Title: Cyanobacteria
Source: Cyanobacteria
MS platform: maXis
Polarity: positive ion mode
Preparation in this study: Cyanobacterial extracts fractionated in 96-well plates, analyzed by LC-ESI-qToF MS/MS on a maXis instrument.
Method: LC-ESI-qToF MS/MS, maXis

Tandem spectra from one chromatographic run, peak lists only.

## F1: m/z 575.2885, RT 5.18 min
strong (>30%): 158.9950 209.0104 311.1853 331.2893 353.2612 529.2651
medium (5-30%): 112.9888 131.0032 140.9832 151.0163 183.7752 265.1335 293.0473 293.1775 294.1776 309.1710 313.2715 329.2616 330.2662 331.1276 336.2498 341.0490 364.6551 379.2177 455.3317 528.2976 530.2718 561.2825

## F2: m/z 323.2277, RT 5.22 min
strong (>30%): 162.9741 201.1673 265.1375 267.1364 274.1412
medium (5-30%): 129.0176 156.0440 163.1434 166.9631 175.1194 179.1000 185.0154 193.0815 197.1289 210.0761 223.0635 245.1206 262.9214 265.1657 266.1225 293.0417 294.2797 297.0892 297.9405 302.1357 319.1814 321.2025 321.2505

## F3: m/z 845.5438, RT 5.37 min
strong (>30%): 181.1195 234.9956 271.1560 288.1874 295.1754 297.1000 338.2675 372.2419 375.1580 379.2396 425.2863 452.1401 513.3335 526.4791 539.3273 585.3510 629.3522 675.2064 694.2239 698.3304 721.6139 749.6646 755.8947 763.4093 780.4709 798.2245 808.0135 841.5541

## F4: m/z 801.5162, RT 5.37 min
strong (>30%): 187.0243 199.1012 209.0797 221.0739 251.1272 278.1545 300.1988 312.1915 314.1567 324.9248 345.1911 367.2213 381.1682 382.2413 414.2693 471.2536 473.2473 510.4653 522.2365 533.3509 603.2626 631.1559 675.1599 734.5984 758.7645 771.1213 798.7138 799.4282

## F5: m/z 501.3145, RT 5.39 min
strong (>30%): 337.2750 499.3249
medium (5-30%): 101.0225 109.0697 111.0447 117.0976 123.1146 129.0696 134.9664 147.1190 191.0242 210.1224 241.1179 245.2285 263.2395 275.2312 283.2255 291.2323 295.2229 313.2722 337.3125 338.2760 354.2004 380.2890 443.2715 445.3144 481.3156 482.3159

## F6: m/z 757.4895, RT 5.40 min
strong (>30%): 82.0030 133.0956 209.9724 219.0514 226.9521 229.0508 233.1927 241.1519 287.1340 307.2075 332.1350 353.1749 381.1833 397.1929 425.2160 489.2644 501.3022 517.2949 518.2821 574.0138 581.1833 593.1377 620.7837 713.0901 745.7674 754.4063

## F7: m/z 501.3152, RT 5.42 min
strong (>30%): 123.1101 125.0988 149.0952 179.1054 201.0940 220.1189 231.0792 247.2127 313.2679 314.2832 333.3873 335.1848 337.2674 353.1224 399.2539 412.2862 419.1843 428.2333 432.1671 437.2416 465.3012 472.7618 492.2665 492.7744 499.3247
medium (5-30%): 90.9705 154.0714 335.2540

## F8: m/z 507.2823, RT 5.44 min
strong (>30%): 176.9942 188.0951 195.0036 211.9842 239.1748 240.2470 256.1248 308.9678 313.2715 323.0722 328.9544 361.1971 385.0901 427.7886
medium (5-30%): 138.9770 161.0884 177.1267 247.0937 253.1270 285.1544 297.0755 325.1646 329.2590 377.1645 390.1799 393.2285 415.2209 498.7830

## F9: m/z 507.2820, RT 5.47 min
strong (>30%): 121.0564 122.1009 154.9893 158.0017 165.0555 176.9904 195.0026 203.1766 217.1117 218.0188 220.2164 234.9007 236.0673 255.2308 265.1172 268.9710 363.0796 387.2413 389.0370 405.3173 410.2079 420.2115 431.1171 454.2155 461.9762 474.7459 489.2688 499.2590

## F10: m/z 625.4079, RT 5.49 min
strong (>30%): 140.0656 193.1510 199.0886 246.9502 251.0799 260.1123 274.1265 309.1748 337.2032 339.2381 341.2148 364.2109 367.1717 402.9852 419.2501 441.2213 512.6934 514.2491 514.7999 526.2279 534.4130 534.7766 554.3179 582.2495 582.4319 604.4068 622.2765 623.3675

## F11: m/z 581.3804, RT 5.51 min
strong (>30%): 265.2506 339.2841 353.2631 357.2941 579.2780
medium (5-30%): 164.0599 192.0738 199.0936 207.0615 213.0056 226.9445 246.1065 247.2392 266.0482 276.0772 317.2151 323.0332 352.1809 354.2696 359.3014 382.0116 461.1683 491.2740 492.7672 509.2517 513.2986 561.2654 578.1459

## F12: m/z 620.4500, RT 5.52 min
strong (>30%): 111.0469 136.9133 153.0457 160.1151 172.9582 177.1083 182.1090 217.1031 221.1064 233.1900 256.2271 262.9185 285.1950 302.9946 313.2682 339.2836 375.2041 435.2427 483.2219 485.8591 490.2115 508.5244 525.1554 529.2538 541.2017 552.9644 597.2941 603.4059

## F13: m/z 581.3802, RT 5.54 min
strong (>30%): 353.2625 357.3022 579.2791
medium (5-30%): 111.0867 142.0580 155.0739 186.9371 210.8992 229.1654 247.2421 247.2879 263.2477 265.2562 266.2592 283.2643 287.1375 339.2899 351.1955 354.2656 361.2315 367.2324 407.2866 442.0071 513.3008 514.2980 523.2068 542.2318 577.8825

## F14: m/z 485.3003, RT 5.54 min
strong (>30%): 313.2727
medium (5-30%): 98.9849 155.0099 229.0466 314.2760 449.2663
weak (<5%): 93.0839 100.0747 119.0851 173.0924 185.1320 211.0350 214.0408 239.2351 246.7562 247.0533 299.9813 329.0919 336.0527 364.9744 365.1514 393.2407 396.1149 450.2742 466.0015 467.2647 468.2761 483.7950

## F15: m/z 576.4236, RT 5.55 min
strong (>30%): 165.0888 171.0744 175.1012 176.9865 233.1942 331.2797 346.0380 353.2663 353.3221 469.2393 534.8314 539.2542 559.3888
medium (5-30%): 121.0630 166.0875 185.0778 228.1332 276.0903 293.1817 341.0534 375.7940 426.3741 447.2477 523.2825 529.8585 539.3189 539.9753 561.2501

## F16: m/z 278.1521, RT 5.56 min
strong (>30%): 98.1036 100.9866 112.9910 131.0017 134.9781 147.0279 147.1215 156.0371 161.0968 197.1180 203.0204 206.1204 211.1132 219.1016 257.1422 262.0866 262.1382 269.1373 275.0498
medium (5-30%): 133.1015 145.1152 148.1225 149.0055 177.1295 193.1509 205.0420 215.0189 227.0268

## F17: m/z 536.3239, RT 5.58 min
strong (>30%): 156.0336 245.2223 263.2344 278.1453 355.2860
medium (5-30%): 119.0157 147.0305 148.0378 152.9866 193.1592 209.0249 214.0875 246.2294 263.1832 285.1413 293.0558 319.1928 331.1700 337.2735 338.2743 353.0667 376.4657 411.7898 426.2264 481.9366 484.9767 501.2745 534.2999

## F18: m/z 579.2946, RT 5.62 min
strong (>30%): 107.0918 123.1146 142.0794 146.0997 191.0023 261.8482 264.2431 265.2504 273.1387 278.1415 288.8599 300.1571 325.1592 332.1714 337.1993 339.2872 345.1683 353.2645 354.2642 357.2985 360.1317 400.4480 449.2161 496.2045 513.3049 520.7953 555.2864 557.1981

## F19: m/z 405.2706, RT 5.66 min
strong (>30%): 45.0071 105.0708 131.0806 138.1057 155.0637 159.1174 162.9707 177.1162 179.1028 191.0848 203.0234 207.0299 224.0843 239.1780 243.2114 284.1540 303.0880 332.1205 337.1371 344.9283 349.1138 357.3611 362.1398 365.2634 385.1881 402.2421 403.1886 403.2925

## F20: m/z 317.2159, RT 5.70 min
strong (>30%): 109.0989 134.9781 135.0775 149.0590 162.9734 175.1908 180.1058 191.1014 196.1830 227.0255 239.2397 240.9820 243.1805 246.1283 253.1242 259.0925 273.9288 278.1426 301.2153 307.1868 310.6777 315.1641 315.1767 315.2213 315.2828
medium (5-30%): 201.0011 220.1014 293.0558

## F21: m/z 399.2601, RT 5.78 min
strong (>30%): 199.0726 299.1617
medium (5-30%): 98.9854 101.0966 130.0732 159.9942 192.0820 214.0059 225.0910 230.1245 243.0955 262.9250 283.1653 292.0958 296.2977 300.1686 313.0922 316.2270 319.1851 319.2280 337.2076 337.2678 340.1917 354.1219 373.9292 376.0989 379.3479 382.2839

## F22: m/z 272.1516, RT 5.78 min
strong (>30%): 92.0004 95.0838 105.0720 111.1140 112.9888 125.0610 127.0990 127.1147 128.1174 131.0017 147.0291 156.0333 169.0165 175.1432 183.0556 185.0806 191.0188 191.1151 193.1177 197.1319 213.1712 228.0281 237.2247 242.9230 249.0468 253.2117 263.1380 269.1409

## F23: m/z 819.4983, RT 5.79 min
strong (>30%): 421.2308 422.2333
medium (5-30%): 221.0559 321.1419
weak (<5%): 146.9791 203.0387 322.1489 423.2369 527.3220 528.3131

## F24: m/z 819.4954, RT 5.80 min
strong (>30%): 421.2303
medium (5-30%): 321.1417 422.2310 527.3232
weak (<5%): 146.9801 221.0562 322.1389 421.3007 423.2306 427.1473

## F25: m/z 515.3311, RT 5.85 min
strong (>30%): 513.3021
medium (5-30%): 245.2245 263.2335 264.2301 337.2737 340.2942 457.5170 499.3232 512.2999
weak (<5%): 124.0127 174.0273 203.0546 212.8574 242.2866 259.0751 272.1791 288.2310 315.2794 335.2119 351.1773 355.2874 365.1720 376.9946 414.4348 421.1303 479.2924 498.2945 513.1931

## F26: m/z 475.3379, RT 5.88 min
strong (>30%): 239.2362 313.2711 314.2776
medium (5-30%): 95.1148 101.0225 126.1293 127.0365 145.0489 151.1460 201.0753 236.1040 240.2349 253.0861 257.2410 273.1748 277.2224 293.1816 323.2442 339.1902 341.2619 355.2810 367.1447 375.2926 400.9818 439.3083 448.1958 457.3181 473.3680

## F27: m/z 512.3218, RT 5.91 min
strong (>30%): 97.1029 126.0645 147.0264 266.1521 331.2826 339.2875 340.2924 475.2827 479.8330 493.2932
medium (5-30%): 132.0051 153.1245 156.0342 203.0492 216.9213 239.2376 259.0789 263.1057 313.2733 314.1953 314.2729 315.8696 327.8152 355.2163 392.1917 424.3139 446.7600 476.2042

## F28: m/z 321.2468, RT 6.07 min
strong (>30%): 266.1468 275.1512
medium (5-30%): 112.1315 143.1107 147.0297 147.0707 156.0316 162.9700 169.1173 170.1281 172.9928 192.0405 213.0868 229.1893 237.1693 242.2811 257.1387 258.1034 260.1440 260.1761 263.2314 268.1393 273.1353 277.0798 279.1541 282.2081 299.1648 319.2249

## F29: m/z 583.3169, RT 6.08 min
strong (>30%): 515.3158
medium (5-30%): 98.9747 109.0655 156.0366 158.9963 191.9964 205.0929 223.0874 242.9259 276.1332 286.3184 299.0718 300.0738 311.0669 319.1673 357.3008 369.2257 397.7721 417.2309 419.3474 516.3185 517.3304 518.2004 543.3099 548.2707 551.3271 581.3118 581.3527

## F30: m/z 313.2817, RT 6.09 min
strong (>30%): 124.1213 148.1273 210.0128 219.1692 239.2310 244.2273 251.0102 257.2461 263.0312 266.1421 270.3206 291.0149 292.0037 294.0545 297.2403
medium (5-30%): 95.0856 109.1029 130.9735 153.8245 171.1159 181.9680 236.8752 255.0495 273.9647 283.2153 309.0217 310.7545
